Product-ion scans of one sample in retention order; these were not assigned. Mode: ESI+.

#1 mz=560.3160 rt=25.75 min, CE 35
542.148 (999)
519.771 (951)
557.153 (819)
518.227 (699)
494.575 (440)
502.950 (228)
550.793 (213)

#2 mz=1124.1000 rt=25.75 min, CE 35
363.360 (999)
1018.268 (329)

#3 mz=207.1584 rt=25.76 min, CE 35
150.991 (999)
132.988 (561)
145.039 (519)
189.011 (284)
178.883 (143)
122.972 (50)
161.144 (50)
167.200 (48)
116.897 (44)
87.079 (38)
192.132 (31)
165.984 (23)
165.094 (16)
162.947 (14)

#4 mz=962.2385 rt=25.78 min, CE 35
675.103 (999)
723.280 (354)

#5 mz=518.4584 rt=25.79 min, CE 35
458.924 (999)
472.043 (563)
482.750 (539)
499.698 (339)

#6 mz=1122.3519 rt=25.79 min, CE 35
990.149 (999)
991.021 (315)
890.183 (203)
878.093 (132)
778.220 (131)
658.291 (73)
879.062 (69)
646.236 (58)
857.989 (56)
546.370 (49)
773.928 (46)
678.206 (46)
789.990 (45)
1080.783 (42)
1103.321 (33)
576.188 (33)
837.894 (32)
644.098 (28)

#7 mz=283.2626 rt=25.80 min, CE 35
265.149 (999)
241.136 (466)
247.235 (237)
213.172 (94)
242.003 (80)
227.199 (77)
121.013 (71)
143.152 (59)
149.110 (57)
135.126 (55)
223.081 (44)
109.005 (39)
95.063 (38)
182.780 (36)
158.884 (31)
239.279 (28)
165.084 (25)
122.949 (23)

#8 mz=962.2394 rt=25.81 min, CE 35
627.888 (999)
356.739 (879)
732.014 (693)
289.900 (308)

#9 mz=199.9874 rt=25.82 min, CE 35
158.872 (999)
182.134 (46)
116.013 (22)
163.993 (20)
92.868 (18)
100.043 (11)

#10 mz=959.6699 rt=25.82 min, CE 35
940.527 (999)
887.742 (843)
941.804 (773)

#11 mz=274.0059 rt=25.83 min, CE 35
256.233 (999)
232.864 (675)
204.078 (396)
254.891 (188)
232.063 (183)
188.967 (173)
167.036 (131)
110.130 (106)
190.092 (58)

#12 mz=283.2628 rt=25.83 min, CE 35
265.179 (999)
241.129 (448)
247.133 (235)
213.185 (198)
109.089 (138)
177.082 (90)
95.033 (75)
225.201 (57)
223.095 (51)
241.812 (50)
199.153 (43)
135.076 (42)
149.123 (41)
132.870 (37)
123.083 (29)
138.832 (25)
195.095 (24)
266.212 (24)

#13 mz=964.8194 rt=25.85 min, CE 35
691.484 (999)
904.345 (843)
943.994 (117)

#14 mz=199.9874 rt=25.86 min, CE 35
158.831 (999)
182.110 (33)
163.996 (24)
113.969 (18)
83.090 (16)
99.092 (10)

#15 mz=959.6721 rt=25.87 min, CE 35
491.061 (999)
899.814 (636)
940.098 (314)
465.289 (225)
848.107 (197)
895.934 (166)

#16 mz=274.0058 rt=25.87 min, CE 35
232.979 (999)
188.905 (519)
203.008 (400)
256.110 (348)
212.911 (235)
215.054 (232)
202.167 (123)
232.056 (117)
256.957 (94)
175.180 (91)
230.255 (90)
200.003 (86)
245.274 (74)
176.856 (65)
190.139 (42)

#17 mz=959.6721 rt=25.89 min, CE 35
357.866 (999)
943.125 (641)
926.548 (64)

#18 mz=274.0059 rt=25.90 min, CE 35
256.014 (999)
255.113 (360)
175.215 (163)
122.897 (159)
231.154 (158)
169.069 (145)
228.215 (129)
251.178 (129)
196.054 (119)
256.964 (114)
176.875 (90)
203.890 (84)
203.246 (80)
158.944 (67)
200.167 (62)
201.060 (57)
232.983 (37)
150.054 (25)

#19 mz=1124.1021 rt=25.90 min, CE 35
878.782 (999)
1106.661 (293)
992.323 (191)
859.178 (183)
1036.427 (141)
673.974 (104)
1062.555 (100)
972.102 (94)
768.122 (93)

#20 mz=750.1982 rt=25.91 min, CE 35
746.932 (999)
375.319 (227)
631.986 (215)
264.008 (126)
402.270 (114)
731.760 (79)

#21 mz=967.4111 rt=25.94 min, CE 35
608.729 (999)
856.911 (647)
920.796 (215)
347.216 (181)

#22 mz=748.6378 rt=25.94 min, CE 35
300.832 (999)
729.795 (429)
731.605 (372)

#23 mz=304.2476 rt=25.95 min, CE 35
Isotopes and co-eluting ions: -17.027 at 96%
262.988 (999)
280.864 (592)
258.972 (296)
294.769 (273)
263.824 (247)
283.182 (229)
248.209 (204)
199.191 (179)
258.083 (174)
223.192 (95)
289.878 (93)
276.892 (63)
227.781 (62)
281.799 (56)
220.050 (52)
239.881 (47)
262.251 (45)
238.850 (36)

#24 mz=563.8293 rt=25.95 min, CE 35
540.975 (999)
250.835 (946)
515.308 (889)
545.960 (717)
550.416 (529)
503.269 (326)
522.887 (304)
313.056 (158)
347.317 (138)

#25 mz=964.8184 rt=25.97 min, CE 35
908.127 (999)
920.937 (931)

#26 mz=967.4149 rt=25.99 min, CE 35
949.665 (999)
919.817 (491)
915.102 (195)

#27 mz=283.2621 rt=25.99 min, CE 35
265.218 (999)
247.264 (589)
241.170 (383)
241.904 (103)
213.219 (98)
148.949 (87)
255.089 (85)
198.997 (73)
191.160 (67)
225.152 (50)
168.832 (32)
274.192 (32)
110.961 (28)
164.962 (28)
263.055 (26)
177.108 (26)
121.054 (25)
236.978 (25)

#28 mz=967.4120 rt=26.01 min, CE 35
948.528 (999)
949.197 (456)
912.547 (407)
950.977 (390)
928.254 (315)
935.973 (187)
502.962 (81)

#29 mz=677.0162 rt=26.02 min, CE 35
546.361 (999)
630.250 (620)
664.179 (417)
190.851 (227)
658.915 (210)
485.986 (92)

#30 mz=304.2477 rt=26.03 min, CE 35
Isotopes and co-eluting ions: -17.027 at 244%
286.950 (999)
262.943 (594)
285.984 (444)
263.932 (354)
283.264 (249)
258.897 (107)
134.875 (66)
252.992 (62)
198.928 (61)
226.066 (58)
273.277 (51)
232.135 (50)
283.900 (43)
291.056 (40)
271.035 (40)
268.055 (36)
188.094 (34)
281.164 (24)

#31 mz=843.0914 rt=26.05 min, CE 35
806.497 (999)
824.407 (376)
816.322 (275)

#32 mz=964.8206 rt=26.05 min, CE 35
947.564 (999)

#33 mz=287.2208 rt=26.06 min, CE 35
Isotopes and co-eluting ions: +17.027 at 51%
269.104 (999)
174.849 (264)
245.924 (204)
199.025 (135)
225.164 (132)
227.047 (130)
231.149 (120)
229.146 (117)
240.006 (105)
273.308 (101)
241.031 (99)
185.084 (53)
106.983 (47)
226.172 (40)
242.022 (38)
263.813 (34)
187.043 (32)
271.254 (26)

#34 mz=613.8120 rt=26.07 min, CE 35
453.889 (999)
282.136 (400)
542.070 (343)
524.386 (294)
249.013 (123)
595.439 (113)

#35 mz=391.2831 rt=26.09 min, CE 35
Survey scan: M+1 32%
148.955 (999)
279.995 (678)
150.066 (662)
278.942 (504)
346.945 (265)
365.785 (232)
167.010 (122)
350.906 (119)
302.040 (119)
318.178 (78)
374.977 (73)
373.722 (62)
349.041 (54)
301.261 (53)
278.242 (52)
334.913 (44)
275.997 (39)
259.889 (17)

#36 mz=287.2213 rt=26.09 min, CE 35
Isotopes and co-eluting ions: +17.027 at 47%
269.136 (999)
259.107 (381)
199.247 (329)
245.077 (205)
191.009 (189)
270.900 (123)
217.227 (115)
225.149 (105)
110.980 (100)
263.952 (97)
187.066 (90)
270.119 (86)
241.201 (81)
124.044 (64)
149.119 (58)
231.063 (45)
228.230 (44)
223.061 (43)

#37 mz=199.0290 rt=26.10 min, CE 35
157.926 (999)
181.020 (482)
82.951 (390)
110.886 (380)
163.172 (273)
99.884 (228)
96.033 (223)
106.893 (219)
142.938 (140)
114.075 (140)
152.925 (131)
135.019 (105)
126.972 (92)
137.851 (87)
126.162 (72)
69.035 (68)
95.034 (64)
136.092 (64)

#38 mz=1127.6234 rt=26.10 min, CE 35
544.647 (999)

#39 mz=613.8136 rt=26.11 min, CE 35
359.107 (999)
595.977 (805)
329.783 (439)
271.382 (366)

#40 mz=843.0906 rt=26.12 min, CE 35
786.793 (999)
827.325 (626)
759.657 (343)
771.758 (304)

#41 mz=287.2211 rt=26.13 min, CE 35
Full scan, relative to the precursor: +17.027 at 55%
269.263 (999)
199.022 (419)
203.255 (390)
225.064 (295)
245.931 (267)
251.107 (267)
163.052 (156)
121.098 (155)
161.126 (134)
250.107 (124)
244.089 (118)
174.833 (112)
148.871 (92)
271.319 (74)
256.307 (61)
200.921 (55)
189.154 (54)
177.151 (52)

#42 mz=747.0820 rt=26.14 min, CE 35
711.318 (999)
223.924 (788)
702.852 (503)
504.224 (419)
728.494 (378)
701.883 (358)
695.011 (333)

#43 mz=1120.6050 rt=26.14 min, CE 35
1072.247 (999)
789.663 (671)
877.887 (434)
561.445 (253)
990.196 (194)

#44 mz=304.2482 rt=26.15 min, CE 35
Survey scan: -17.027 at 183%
262.874 (999)
287.029 (799)
286.133 (287)
258.918 (252)
296.010 (152)
257.990 (116)
263.787 (102)
241.067 (82)
268.087 (51)
198.917 (46)
228.266 (42)
193.018 (38)
275.869 (38)
180.030 (36)
269.193 (30)
183.025 (30)
187.997 (27)
169.125 (20)

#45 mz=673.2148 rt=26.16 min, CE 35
603.007 (999)
629.796 (764)
661.141 (630)
504.222 (606)
662.173 (488)
370.793 (456)
636.793 (245)
631.573 (148)
627.538 (81)

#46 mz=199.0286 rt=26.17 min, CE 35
181.036 (999)
80.990 (484)
97.105 (299)
161.048 (287)
180.205 (278)
106.997 (274)
163.204 (274)
68.956 (253)
85.884 (242)
111.049 (241)
120.866 (239)
170.961 (212)
108.948 (199)
113.897 (181)
142.152 (178)
95.955 (133)
82.895 (121)
172.089 (116)

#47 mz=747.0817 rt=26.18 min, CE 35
722.434 (999)
723.654 (762)
679.456 (673)
549.055 (329)
711.010 (259)
585.134 (72)

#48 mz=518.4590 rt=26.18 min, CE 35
500.214 (999)
447.022 (926)
494.118 (554)
500.869 (536)
422.139 (288)
463.343 (225)
476.718 (179)
477.528 (104)

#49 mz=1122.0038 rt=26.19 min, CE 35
990.121 (999)
890.173 (479)
991.240 (215)
877.924 (152)
766.447 (151)
778.178 (134)
678.981 (129)
889.542 (128)
667.060 (111)
928.731 (77)
434.318 (76)
442.523 (69)
891.102 (63)
870.205 (61)
858.132 (49)
758.231 (49)
790.395 (40)
566.008 (31)

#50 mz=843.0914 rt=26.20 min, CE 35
463.015 (999)
653.844 (470)
822.274 (373)
753.044 (225)

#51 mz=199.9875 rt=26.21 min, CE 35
158.845 (999)
182.073 (104)
97.924 (34)
72.997 (27)
157.043 (20)
84.014 (19)
80.884 (18)
125.096 (17)
111.944 (16)
163.105 (12)
69.933 (11)

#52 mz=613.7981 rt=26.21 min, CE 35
594.824 (999)
595.923 (879)
244.060 (342)
579.083 (250)
532.420 (221)
598.886 (211)
463.999 (183)
479.969 (91)
557.662 (74)
572.326 (68)

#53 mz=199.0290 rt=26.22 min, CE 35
157.995 (999)
181.093 (769)
82.982 (621)
111.067 (571)
97.048 (530)
106.942 (457)
100.065 (377)
128.173 (255)
114.157 (233)
152.911 (179)
163.091 (164)
137.168 (151)
85.917 (147)
129.172 (130)
95.018 (103)
71.073 (86)
97.979 (86)
125.050 (85)

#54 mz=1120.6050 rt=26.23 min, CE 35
1102.329 (999)
878.091 (977)
778.135 (930)
836.251 (581)
876.295 (574)
857.989 (447)
723.161 (399)
1108.604 (368)
497.862 (290)
483.529 (215)
798.733 (113)

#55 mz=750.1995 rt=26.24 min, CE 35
732.955 (999)
238.199 (503)
743.919 (306)
703.974 (233)
584.820 (159)
532.601 (135)

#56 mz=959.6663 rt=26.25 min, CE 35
879.763 (999)
908.108 (659)
885.829 (590)
942.256 (497)

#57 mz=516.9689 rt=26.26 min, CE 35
496.878 (999)
499.076 (758)
492.760 (559)
507.485 (557)
451.791 (424)
453.866 (403)
475.679 (392)
481.186 (390)
501.097 (323)
431.048 (321)
429.169 (308)
428.304 (145)
445.089 (144)
486.304 (81)

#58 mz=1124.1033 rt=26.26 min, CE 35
891.852 (999)
992.105 (903)
1103.385 (602)

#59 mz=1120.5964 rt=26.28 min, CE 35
337.580 (999)
1105.625 (784)
439.472 (234)

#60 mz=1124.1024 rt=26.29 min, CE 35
495.481 (999)
973.097 (314)

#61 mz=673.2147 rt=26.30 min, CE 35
655.464 (999)
595.668 (705)
570.919 (523)
619.876 (509)
485.594 (388)
652.667 (246)
432.281 (212)
377.327 (132)
582.848 (103)

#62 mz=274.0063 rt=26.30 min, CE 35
255.312 (999)
246.993 (938)
256.158 (919)
256.903 (779)
176.839 (704)
217.188 (621)
173.190 (422)
189.122 (419)
233.009 (299)
164.138 (281)
123.040 (260)
191.044 (181)
133.014 (175)
144.141 (155)
245.223 (128)
231.228 (127)
228.237 (101)
217.852 (70)

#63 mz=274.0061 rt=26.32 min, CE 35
203.193 (999)
231.236 (306)
217.196 (168)
256.228 (167)
257.267 (159)
164.201 (158)
200.908 (151)
212.843 (147)
162.187 (119)
215.069 (109)
161.066 (101)
176.889 (94)
188.996 (89)
229.970 (87)
250.866 (85)
186.981 (79)
92.996 (71)
149.128 (63)

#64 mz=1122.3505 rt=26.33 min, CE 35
990.168 (999)
889.946 (229)
777.947 (189)
666.030 (108)
890.905 (73)
991.007 (56)
1086.172 (44)
1045.998 (43)
790.079 (36)
877.935 (33)
575.056 (29)
970.213 (24)
858.035 (20)
565.999 (13)
786.107 (12)
879.430 (10)

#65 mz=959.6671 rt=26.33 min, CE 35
940.970 (999)
911.120 (841)
398.074 (549)

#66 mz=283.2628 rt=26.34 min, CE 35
265.219 (999)
241.306 (304)
247.271 (254)
242.094 (175)
213.243 (102)
177.029 (80)
164.908 (56)
163.204 (45)
244.779 (36)
148.970 (35)
237.078 (33)
251.174 (30)
97.063 (27)
166.962 (27)
120.990 (27)
124.857 (24)
135.038 (23)
133.053 (22)

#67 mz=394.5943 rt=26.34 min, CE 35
380.094 (999)
388.158 (744)
282.020 (247)
254.079 (217)

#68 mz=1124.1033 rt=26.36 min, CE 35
1087.452 (999)
1085.706 (387)
768.344 (250)

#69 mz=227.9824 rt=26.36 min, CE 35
186.918 (999)
207.168 (65)
210.495 (22)

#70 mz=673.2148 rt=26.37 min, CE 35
655.290 (999)
602.079 (349)
591.669 (161)
631.850 (155)

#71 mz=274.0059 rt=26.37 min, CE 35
256.038 (999)
245.220 (530)
163.156 (463)
213.164 (459)
250.975 (456)
111.013 (407)
229.179 (385)
198.983 (354)
189.042 (318)
176.928 (287)
127.134 (221)
231.290 (210)
174.152 (147)
191.170 (143)
139.993 (121)
149.175 (120)
117.015 (111)

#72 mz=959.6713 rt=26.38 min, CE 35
263.248 (999)
725.161 (815)
683.249 (566)

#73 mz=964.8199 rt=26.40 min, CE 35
840.917 (999)
950.557 (727)
885.665 (583)

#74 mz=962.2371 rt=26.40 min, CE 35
629.537 (999)
888.465 (269)
915.780 (186)

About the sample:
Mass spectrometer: LTQ-FT (Thermo Fisher Scientific)
Sample: blank or medium control
Project: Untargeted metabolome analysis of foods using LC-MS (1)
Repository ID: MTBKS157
